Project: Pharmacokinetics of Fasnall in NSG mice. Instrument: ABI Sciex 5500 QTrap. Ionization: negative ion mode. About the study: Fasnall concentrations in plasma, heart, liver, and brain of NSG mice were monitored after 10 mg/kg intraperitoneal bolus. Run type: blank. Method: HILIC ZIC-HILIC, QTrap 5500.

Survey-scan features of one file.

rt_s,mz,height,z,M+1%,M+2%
42,227.202,2.0e3,-,-,-
81,255.230,1.6e4,-,-,-
83,253.217,5.5e3,-,-,-
84,227.202,2.6e3,-,-,-
88,143.108,6.1e4,-,-,-
89,269.249,2.7e3,-,-,-
151,71.014,4.7e2,-,-,-
168,44.998,1.9e6,-,-,-
168,73.030,9.7e4,-,-,-
170,88.052,2.5e4,-,-,-
172,87.009,9.5e4,-,-,-
172,71.014,1.3e3,-,-,-
176,62.033,4.0e6,-,-,-
191,59.014,6.4e5,-,-,-
215,71.014,1.2e2,-,-,-
303,120.012,1.0e4,-,-,-
343,120.012,8.5e4,-,-,-
359,78.960,1.2e2,-,-,-
372,88.040,1.4e3,-,-,-
382,88.040,1.3e3,-,-,-
383,120.012,6.7e4,-,-,-
385,102.056,3.3e3,-,-,-
395,128.035,7.4e2,-,-,-
400,120.012,3.2e4,-,-,-
401,88.040,2.3e3,-,-,-
403,99.009,3.4e3,-,-,-
405,71.014,5.7e3,-,-,-
428,71.014,1.8e3,-,-,-
432,73.033,6.1e3,-,-,-
434,120.012,4.0e4,-,-,-
463,71.014,3.9e3,-,-,-
483,71.014,7.0e3,-,-,-
495,71.014,4.2e3,-,-,-
514,71.014,5.7e3,-,-,-
579,173.009,4.3e3,-,-,-
626,87.009,2.1e3,-,-,-
